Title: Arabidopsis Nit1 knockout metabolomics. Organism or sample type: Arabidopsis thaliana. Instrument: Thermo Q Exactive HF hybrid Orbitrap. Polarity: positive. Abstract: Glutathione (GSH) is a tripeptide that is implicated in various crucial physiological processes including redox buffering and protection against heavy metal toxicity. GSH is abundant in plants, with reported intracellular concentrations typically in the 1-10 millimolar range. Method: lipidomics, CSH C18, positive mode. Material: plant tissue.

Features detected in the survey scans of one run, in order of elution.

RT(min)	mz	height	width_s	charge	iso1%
7.36	608.5414	2.0e6	4	1	52
7.36	229.1226	1.5e6	4	1	14
7.36	901.5482	1.5e6	5	1	55
7.36	721.5966	1.4e6	3	1	49
7.36	764.6351	1.1e6	4	-	-
7.36	475.4306	1.1e6	5	1	40
7.36	799.6445	8.7e5	5	1	27
7.36	436.3427	7.0e5	7	1	36
7.36	802.7399	5.8e5	3	1	19
7.36	325.2208	5.5e5	8	-	-
7.36	653.5642	5.4e5	2	1	55
7.36	214.1019	1.2e6	5	-	-
7.36	716.6413	6.6e5	3	1	51
7.38	814.6330	2.0e6	4	1	54
7.38	811.6829	1.4e6	4	1	27
7.38	627.5508	1.0e6	4	1	51
7.39	859.6435	3.0e6	3	1	63
7.39	765.6179	2.9e6	3	1	69
7.39	694.6144	5.4e5	2	-	-
7.40	842.7007	5.5e5	3	-	-
7.40	132.1384	5.4e5	6	-	-
7.40	996.3101	5.4e5	2	1	91
7.40	710.6668	4.8e6	3	1	45
7.40	397.3834	3.2e6	4	1	34
7.40	208.0567	2.2e6	4	-	-
7.40	208.3068	1.8e6	4	2	38
7.40	208.5564	1.5e6	4	2	17
7.40	833.3356	1.3e6	3	-	-
7.40	208.0630	1.3e6	4	-	-
7.40	819.6269	1.3e6	2	1	55
7.40	208.3131	1.2e6	4	2	36
7.40	833.3170	1.2e6	2	-	-
7.40	883.2519	1.1e6	5	-	-
7.40	884.2539	1.1e6	4	-	-
7.40	885.2526	9.7e5	6	1	53
7.40	208.5626	9.1e5	4	-	-
7.40	797.6452	5.5e5	5	-	-
7.41	859.2527	2.0e6	4	1	69
7.41	902.3204	7.1e5	3	1	71
7.42	236.0740	1.2e6	62	-	-
7.42	817.2190	7.3e5	3	1	67
7.42	685.6660	1.0e6	2	1	21
7.42	233.1124	7.3e5	3	-	-
7.43	273.2580	9.4e5	4	-	-
7.43	404.7787	8.9e5	4	-	-
7.44	217.8896	4.5e6	4	2	19
7.44	808.5500	4.4e6	4	1	48
7.44	218.1404	2.8e6	4	-	-
7.44	217.8965	2.8e6	4	2	20
7.44	162.1491	2.5e6	4	-	-
7.44	341.3208	1.9e6	4	-	-
7.44	162.1534	1.7e6	4	-	-
7.44	218.1472	1.7e6	4	-	-
7.44	149.1327	1.4e6	4	-	-
7.44	597.5456	1.4e6	3	-	-
7.44	162.3999	1.3e6	4	-	-
7.44	313.2743	1.0e6	4	-	-
7.44	259.2424	9.9e5	4	-	-
7.44	531.4933	9.8e5	4	-	-
7.44	477.4463	9.8e5	4	1	25
7.44	203.1797	8.5e5	4	-	-
7.44	162.4042	8.0e5	4	-	-
7.44	245.2268	7.7e5	3	-	-
7.44	285.2581	7.2e5	4	-	-
7.44	421.3834	7.0e5	2	-	-
7.44	231.2111	6.7e5	3	-	-
7.44	593.2761	6.4e5	4	-	-
7.44	409.3834	2.7e6	4	1	36
7.44	674.6094	1.8e6	4	1	56
7.44	189.1641	1.4e6	3	-	-
7.44	217.1954	1.3e6	4	-	-
7.44	463.4308	1.3e6	4	-	-
7.44	395.3679	1.2e6	6	-	-
7.44	205.1955	1.2e6	4	-	-
7.44	657.5823	1.2e6	3	1	60
7.44	341.3059	1.2e6	4	-	-
7.44	191.1796	1.1e6	4	-	-
7.44	177.1640	1.1e6	2	-	-
7.44	163.1483	9.8e5	3	-	-
7.44	764.6356	8.6e5	2	-	-
7.44	327.3051	8.6e5	4	-	-
7.44	381.3521	7.7e5	3	-	-
7.44	407.3678	6.9e5	3	-	-
7.44	257.2268	6.9e5	3	-	-
7.44	353.3208	6.7e5	2	-	-
7.44	754.6515	6.7e5	3	1	35
7.45	313.2895	5.4e5	4	-	-
7.46	653.5640	2.1e6	4	1	56
7.46	543.4933	8.4e5	3	1	25
7.46	649.5485	7.5e5	3	-	-
7.46	339.3053	6.3e5	4	-	-
7.46	214.1020	1.5e6	12	-	-
7.46	216.0949	9.2e5	15	-	-
7.46	621.5348	9.2e5	3	-	-
7.46	642.6041	7.7e5	3	-	-
7.46	532.4965	5.8e5	3	-	-
7.47	747.6814	4.8e6	5	1	61
7.47	716.6411	2.1e6	4	1	49
7.47	1000.7587	5.8e5	3	-	-
7.49	721.5967	3.9e6	4	1	40
7.49	816.7241	2.0e6	4	1	62
7.49	870.6961	1.9e6	4	1	63
7.49	789.6147	1.4e6	5	1	62
7.49	798.7134	1.2e6	7	1	50
7.49	1026.7743	8.5e5	3	1	56
7.49	821.6792	7.6e5	3	1	53
7.49	703.6764	6.0e5	3	-	-
7.49	575.5045	5.5e5	4	-	-
7.50	803.6695	5.9e5	3	1	48
7.51	763.6767	1.2e6	4	1	61
7.51	810.6775	1.0e6	5	-	-
7.52	214.0994	1.0e6	9	-	-
7.52	214.1057	6.2e5	8	-	-
7.53	141.0006	4.3e6	27	-	-
7.53	692.6567	1.2e6	4	1	55
7.53	830.6675	9.0e5	5	1	57
7.53	214.0743	6.4e5	4	-	-
7.53	647.4600	6.2e5	4	1	49
7.53	620.5775	5.2e6	4	1	51
7.55	646.5933	2.2e6	5	1	50
7.55	699.6453	1.4e6	3	1	47
7.55	734.6816	1.0e6	4	1	57
7.55	714.6386	6.7e5	4	1	39
7.56	688.6229	3.5e6	4	1	50
7.56	680.5990	3.4e6	3	1	56
7.56	739.6380	2.0e6	3	1	50
7.56	209.0811	1.0e6	8	-	-
7.56	436.3426	8.1e5	10	1	28
7.56	634.5931	7.9e5	4	1	45
7.56	738.6238	7.2e5	4	-	-
7.56	599.5562	7.1e5	4	1	53
7.56	744.5941	6.9e5	4	-	-
7.56	685.5541	5.9e5	3	1	61
7.58	878.7070	9.0e5	5	1	55
7.58	856.7260	6.9e5	4	1	61
7.60	747.6819	3.3e6	4	1	62
7.60	805.6846	2.5e6	4	1	63
7.60	413.2667	1.5e6	9	-	-
7.60	765.6919	1.4e6	6	1	55
7.60	684.6513	1.2e6	4	-	-
7.60	706.6348	7.6e5	4	1	54
7.60	828.7616	7.5e5	4	1	63
7.61	780.6305	1.6e6	7	1	58
7.63	847.6438	2.7e6	4	1	57
7.63	413.8018	1.6e6	8	1	14
7.63	214.0804	1.0e6	11	-	-
7.63	682.6144	9.7e5	5	1	47
7.63	844.6049	8.6e5	3	1	61
7.63	325.2209	6.3e5	10	-	-
7.65	854.6616	1.8e6	3	1	48
7.65	666.6044	5.9e5	4	1	53
7.66	842.6881	5.4e6	3	1	60
7.66	789.5937	1.7e6	6	1	47
7.66	826.5971	1.2e6	4	1	42
7.66	383.3677	1.2e6	2	1	27
7.66	425.3783	1.0e6	5	1	34
7.66	737.6216	9.7e5	5	-	-
7.66	716.6410	9.4e5	3	1	47
7.66	670.6145	9.2e5	3	1	59
7.66	407.3678	8.6e5	7	-	-
7.66	808.5502	7.8e5	3	1	30
7.66	414.3037	7.0e5	7	-	-
7.66	191.0706	6.5e5	9	-	-
7.66	912.7509	6.4e5	2	1	51
7.66	635.5767	6.2e5	3	1	44
7.66	653.5882	6.1e5	3	1	49
7.66	899.6057	5.7e5	3	1	58
7.67	850.6313	3.3e6	5	-	-
7.67	1000.7583	8.1e5	3	1	57
7.67	772.6143	6.1e5	3	-	-
7.67	859.6438	5.3e5	3	1	67
7.68	151.0756	5.4e6	4	1	9
7.68	772.2740	1.1e6	4	1	68
7.68	795.6767	7.8e5	4	-	-
7.68	191.1069	7.7e5	4	-	-
7.68	669.5617	6.7e5	3	-	-
7.68	214.1056	5.7e5	3	-	-
7.68	273.2580	5.5e5	6	-	-
7.69	214.1019	1.2e6	19	-	-
7.70	908.7174	3.7e6	3	1	55
7.70	851.6351	1.9e6	5	-	-
7.70	192.4139	1.8e6	4	-	-
7.70	192.4195	1.2e6	4	-	-
7.70	177.1641	8.0e5	6	-	-
7.70	663.6076	7.5e5	3	1	60
7.70	397.3835	7.1e5	5	-	-
7.70	769.4889	6.5e5	3	1	68
7.70	601.4984	6.4e5	4	1	63
7.70	854.6883	6.2e5	3	1	58
7.70	341.3208	5.7e5	6	-	-
7.70	533.4373	5.7e5	5	-	-
7.70	812.6556	5.6e5	3	-	-
7.71	886.7356	5.1e6	3	1	61
7.71	141.0006	4.3e6	23	1	9
7.71	192.1631	2.9e6	4	-	-
7.71	816.7235	2.9e6	3	1	49
7.71	766.6523	2.9e6	5	1	50
7.71	192.1688	2.0e6	4	2	16
7.71	685.6656	1.5e6	6	1	59
7.71	750.6304	1.0e6	6	-	-
7.71	522.5616	8.6e5	3	1	50
7.71	897.6771	8.4e5	4	-	-
7.71	546.5271	6.9e5	3	-	-
7.71	231.2109	6.3e5	6	-	-
7.71	724.6832	5.9e5	4	-	-
7.71	477.4461	5.8e5	4	1	25
7.71	194.1213	5.7e5	5	-	-
7.72	892.2439	1.4e6	3	1	80
7.72	162.4042	5.3e5	4	-	-
7.72	216.0949	8.7e5	14	-	-
7.72	327.3050	5.4e5	4	-	-
7.72	217.1953	5.3e5	6	-	-
7.73	448.8412	1.9e6	4	2	56
7.73	162.1491	1.6e6	4	2	16
7.73	162.1534	1.0e6	4	-	-
7.73	896.6737	1.0e6	4	-	-
7.73	162.3999	7.7e5	4	-	-
7.73	531.4933	5.7e5	4	1	46
7.73	821.6789	5.5e5	3	-	-
7.73	653.5640	5.1e6	4	1	49
7.73	669.5373	7.0e5	4	1	55
7.73	425.8021	6.7e5	5	-	-
7.75	633.5440	1.1e6	4	1	40
7.75	628.5888	7.3e5	4	-	-
7.75	593.5516	5.3e5	3	-	-
7.77	800.7293	2.9e6	4	1	66
7.77	805.6847	1.8e6	4	1	63
7.77	782.7185	8.4e5	3	1	57
7.78	784.5500	3.4e6	7	1	51
7.78	646.5933	1.7e6	5	1	50
7.78	325.2210	6.2e5	20	-	-
7.79	392.7786	9.1e5	6	2	38
7.79	214.0743	5.7e5	10	-	-
7.79	226.9516	5.3e5	7	-	-
7.79	722.6460	7.0e5	4	1	50
7.81	835.6439	2.5e6	4	1	55
7.81	789.6170	1.1e6	4	1	63
7.82	413.2667	1.3e6	7	1	28
7.83	830.6885	2.7e6	4	1	52
7.83	214.0804	1.4e6	12	-	-
7.83	775.6796	1.1e6	3	1	59
7.84	324.2173	3.1e6	21	-	-
7.85	782.6458	4.0e6	4	1	58
7.85	690.6386	2.2e6	4	1	42
7.85	395.3677	1.3e6	6	1	28
7.85	650.6241	1.2e6	3	1	45
7.85	787.6009	1.0e6	4	1	54
7.85	770.7246	7.1e5	3	1	53
7.85	694.6723	7.1e5	3	1	61
7.85	697.6298	6.9e5	4	1	66
7.85	425.3784	5.4e5	7	-	-
7.85	397.3834	4.4e6	4	1	37
7.85	859.7136	8.9e5	4	-	-
7.85	632.5981	8.7e5	4	-	-
7.86	214.0995	1.2e6	3	-	-
7.87	858.7104	4.5e6	4	-	-
7.87	813.6227	3.8e6	4	1	58
7.87	715.6399	1.8e6	5	1	59
7.87	685.6654	1.3e6	4	1	51
7.87	854.6651	1.3e6	4	1	51
7.87	680.6566	1.3e6	4	1	47
7.87	409.3835	1.2e6	5	1	29
7.87	1002.7744	9.7e5	4	1	68
7.87	765.6181	8.2e5	5	1	39
7.88	595.4731	1.3e6	3	1	49
7.88	551.5556	1.2e6	4	1	52
7.88	884.7869	7.0e5	6	-	-
7.89	586.5930	2.0e6	4	1	42
7.90	747.6082	1.6e6	6	1	62
7.90	597.4886	1.2e6	3	1	43
7.90	1032.8410	1.1e6	10	1	90
7.90	896.6743	9.9e5	4	1	62
7.90	129.1024	5.4e5	35	-	-
7.91	784.6614	3.2e6	3	1	55
7.91	710.6666	1.9e6	6	1	48
7.91	749.6239	1.7e6	8	-	-
7.91	907.1247	7.4e5	2	-	-
7.91	808.5494	6.4e5	8	1	56
7.91	423.2896	6.0e5	3	-	-
7.92	226.5610	3.6e6	3	1	13
7.92	226.8110	3.2e6	3	-	-
7.92	227.0605	3.0e6	3	2	24
7.92	933.2726	2.9e6	4	-	-
7.92	226.8183	2.0e6	3	-	-
7.92	907.1548	1.8e6	3	-	-
7.92	789.6177	1.8e6	3	1	61
7.92	908.1526	1.7e6	3	1	56
7.92	227.3105	1.7e6	3	2	16
7.92	892.2393	1.1e6	4	1	91
7.92	227.3177	9.6e5	3	-	-
7.92	247.1669	6.9e5	51	-	-
7.92	722.6087	5.9e5	3	-	-
7.92	1038.7979	5.5e5	11	-	-
7.93	934.2702	2.8e6	4	1	74
7.93	957.2726	2.8e6	4	1	89
7.93	907.3454	2.4e6	3	1	82
7.93	907.3665	2.3e6	3	-	-
7.93	226.5683	2.2e6	3	-	-
7.93	908.3650	2.2e6	3	1	55
7.93	227.0678	1.9e6	3	2	25
7.93	977.3398	1.3e6	3	1	72
7.93	891.2394	1.1e6	4	-	-
7.93	907.3975	8.6e5	4	1	79
7.93	732.6476	8.6e5	3	1	62
7.93	976.3360	8.5e5	4	-	-
7.93	160.0229	5.8e5	3	-	-
7.94	214.1016	1.1e6	6	-	-
7.95	226.9516	5.5e5	8	-	-
7.95	868.7918	6.7e5	5	1	79
7.97	413.2668	1.8e6	7	1	29
7.97	805.6839	1.1e6	3	1	57
7.97	650.6244	9.9e5	3	1	46
7.97	209.0811	9.5e5	4	-	-
7.97	191.0706	8.0e5	4	-	-
7.97	421.3836	6.0e5	3	1	28
7.97	833.7548	5.7e5	3	-	-
7.98	747.6821	1.1e6	3	1	66
7.98	873.7471	1.0e6	5	1	71
7.98	815.7444	9.4e5	13	1	65
7.98	436.3427	8.6e5	10	1	30
7.98	1037.7938	8.1e5	7	-	-
7.98	739.6018	6.3e5	3	-	-
7.99	636.5726	1.3e6	4	1	45
7.99	842.6649	7.8e5	3	1	50
8.01	685.6654	6.1e5	4	-	-
8.01	609.5252	5.4e5	4	1	44
8.01	922.7334	2.6e6	4	1	53
8.03	900.7515	2.5e6	5	1	58
8.03	214.1020	1.3e6	17	-	-
8.03	281.1654	1.0e6	53	-	-
8.03	789.6174	6.3e5	4	1	51
8.03	150.0269	2.8e6	9	1	3
8.03	784.6617	2.8e6	4	1	62
8.03	862.6931	1.1e6	3	1	62
8.03	765.6920	8.2e5	4	1	56
8.03	623.6825	6.3e5	4	1	45
8.03	144.1749	5.5e5	23	-	-
8.06	625.5778	4.9e6	3	1	40
8.06	670.6360	3.7e6	4	1	51
8.06	383.3678	2.5e6	4	1	31
8.06	819.6275	2.2e6	5	1	73
8.06	663.5338	2.0e6	5	1	42
8.06	823.6436	1.4e6	7	1	52
8.06	715.5472	1.1e6	5	1	36
8.06	160.6480	1.1e6	3	-	-
8.06	702.6406	9.3e5	3	1	48
8.06	160.6523	7.9e5	3	-	-
8.06	151.8888	7.6e5	3	-	-
8.06	669.6157	7.2e5	4	-	-
8.06	197.0811	5.4e5	2	-	-
8.08	817.6806	8.4e5	4	-	-
8.09	830.6892	1.5e6	4	1	62
8.09	423.3993	1.2e6	5	1	38
8.09	844.7043	9.4e5	5	1	46
8.09	705.5188	6.2e5	7	1	45
8.11	214.0742	5.9e5	17	-	-
8.12	749.6246	1.5e6	5	1	62
8.12	765.6182	7.9e5	5	-	-
8.12	760.6615	7.3e5	6	1	53
8.12	835.6436	6.5e5	4	1	63
8.12	849.6599	5.6e5	4	-	-
8.13	219.0478	7.1e5	51	-	-
8.13	214.1056	5.7e5	4	-	-
8.13	880.6283	5.5e5	4	1	68
8.14	708.6305	1.7e6	4	1	51
8.14	731.6544	1.1e6	10	1	29
8.15	413.2669	1.4e6	6	1	30
8.17	226.9517	6.6e5	7	-	-
8.17	790.7086	5.7e5	11	-	-
8.18	730.6508	2.1e6	12	-	-
8.18	206.0896	1.2e6	62	-	-
8.19	141.0006	4.0e6	11	-	-
8.19	214.0803	1.5e6	17	-	-
8.19	216.0949	9.8e5	23	-	-
8.21	710.6462	1.5e6	4	1	49
8.21	967.2650	1.3e6	4	1	93
8.21	966.2647	1.2e6	4	-	-
8.24	846.2943	1.6e6	3	1	75
8.24	380.2799	5.5e5	46	-	-
8.25	597.4887	3.9e6	4	1	43
8.25	646.6143	1.5e6	3	1	47
8.25	367.2679	9.4e5	9	-	-
8.25	784.5498	9.2e5	5	1	47
8.25	595.4716	8.3e5	3	1	43
8.25	599.5032	8.2e5	3	1	41
8.25	754.6497	6.3e5	3	1	48
8.26	401.2903	2.6e6	3	1	25
8.29	232.1199	1.3e6	54	-	-
8.29	214.1021	1.2e6	3	-	-
8.29	768.7246	1.1e6	3	1	46
8.29	268.2189	1.0e6	2	2	39
8.29	812.5806	8.2e5	4	1	75
8.29	295.2273	6.3e5	5	-	-
8.29	858.7234	2.8e6	3	1	74
8.29	425.3782	2.7e6	4	1	30
8.29	553.4412	2.2e6	6	1	40
8.29	663.6083	1.8e6	3	1	45
8.29	134.3587	5.6e5	5	-	-
8.30	745.7070	7.9e5	4	-	-
8.30	882.7339	1.1e6	5	1	73
